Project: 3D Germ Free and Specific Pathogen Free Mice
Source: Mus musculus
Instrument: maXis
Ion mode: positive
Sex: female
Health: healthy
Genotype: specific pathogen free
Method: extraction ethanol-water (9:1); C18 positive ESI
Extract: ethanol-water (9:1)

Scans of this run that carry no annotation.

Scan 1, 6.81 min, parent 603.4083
# INTERMEDIATE
142.9445 157.0904 157.1228 193.1227 207.1471 216.1751 217.0762 220.0826 227.0221 273.0064 279.1942 281.1059 314.1413 324.2304 325.2836 328.9579 329.1238 348.1025 348.1915 359.2235 381.1358 399.0335 460.2471 509.2098 513.1436 546.1398
# DOMINANT
601.2510 603.4100

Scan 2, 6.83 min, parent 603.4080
# INTERMEDIATE
135.0918 146.0843 165.0029 198.1213 198.9756 277.1604 278.1873 279.1330 294.2028 316.2163 327.1073 327.2116 337.1062 371.1509 401.1806 407.2072 421.3351 434.4517 439.1046 445.2240 456.1919 459.0282 503.2871 518.3221 557.2473 601.2659
# DOMINANT
459.2543 603.4076

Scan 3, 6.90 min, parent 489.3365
# INTERMEDIATE
82.9021 99.0516 107.0873 139.1296 209.1110 232.1720 253.1456 258.2535 261.1333 290.0877 314.2759 317.1247 347.0159 365.1469 366.0857 371.1501 383.0350 383.1595 419.1728 419.2232 423.1805 426.2899 429.6949 442.1915 455.3040 485.9567
# DOMINANT
437.1839 489.3357

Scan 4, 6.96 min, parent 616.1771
# MINOR
175.1584 279.1994 387.1200 397.1139 479.0631 543.1445 555.1678 558.3381 598.1626 599.1929 612.0748 614.2455
# INTERMEDIATE
558.1678 559.1710 614.1817
# DOMINANT
557.1648 616.1766

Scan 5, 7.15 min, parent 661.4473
# INTERMEDIATE
99.0892 119.0479 125.1066 177.0600 209.1152 228.1282 242.2840 264.2682 279.1192 283.0785 321.0450 351.1758 385.1428 385.2520 387.1428 406.2163 477.3148 509.0645 558.1644 568.2145 573.1389 604.2596 616.1766 617.1771 617.3126 618.1866 659.3434
# DOMINANT
661.4490

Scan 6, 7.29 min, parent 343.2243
# MINOR
238.1955
# INTERMEDIATE
66.0756 67.9695 97.9941 103.0616 104.0567 106.0471 107.0421 113.9401 119.0847 164.0846 177.0573 183.0369 183.1821 205.1631 239.2305 265.0669 283.2858 296.2891 297.3028 299.1874 309.1961 321.0164 343.2198
# DOMINANT
105.0410 163.0763

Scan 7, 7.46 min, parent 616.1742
# INTERMEDIATE
161.1418 247.2066 253.9812 289.2182 302.8741 315.9647 335.1802 335.2567 337.2651 391.7204 451.2285 486.1319 498.1532 501.2323 542.9703 544.1499 555.1703 557.2695 558.1627 559.1716 560.2203 592.1002 601.4919 603.1652 609.4451 614.1805
# DOMINANT
557.1609 616.1756

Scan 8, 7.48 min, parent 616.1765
# INTERMEDIATE
164.8903 169.1080 170.9795 199.0987 215.1269 223.1301 247.2536 269.7609 301.1334 335.1230 337.0500 341.2122 355.0681 403.2171 413.2578 481.9732 499.1403 505.1924 516.1756 519.2829 558.1738 559.1699 560.3384 614.1861 614.2259 614.2741
# DOMINANT
557.1640 616.1743

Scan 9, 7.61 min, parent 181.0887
# INTERMEDIATE
77.0465 106.6251 108.0594
# DOMINANT
107.0559

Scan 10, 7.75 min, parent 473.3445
# MINOR
112.9157 195.0666 197.0985 235.0983 239.1141 251.0441 292.1571 295.1820 319.9173 380.8990 393.1111 408.8493 414.3177 425.4496 462.8605 471.3065
# INTERMEDIATE
151.0801 176.0882 211.0619 218.0789 277.2066 300.2616 321.0561 331.2041 359.2346 371.1584 389.1994
# DOMINANT
473.3429

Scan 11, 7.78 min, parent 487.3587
# INTERMEDIATE
98.9944 131.0904 149.0032 205.0837 209.0854 228.1195 229.0511 230.1143 245.1299 264.2976 270.1661 273.1157 276.9419 281.1656 306.8591 311.1816 346.1727 350.4018 363.2924 384.3322 399.2715 425.1258 437.2652
# DOMINANT
107.0925 177.0903 291.1284 375.1885 487.3591

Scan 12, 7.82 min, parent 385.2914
# MINOR
58.9873 95.0882 97.1106 100.0828 111.0519 114.0950 119.0933 130.1004 135.1238 142.0804 147.1211 170.1070 171.0130 209.1568 215.1411 239.8671 285.1152 326.3262 327.0799 328.0778 330.2272 330.3500 340.3310 344.2477 370.3919
# INTERMEDIATE
324.3258 325.3342
# DOMINANT
385.2914
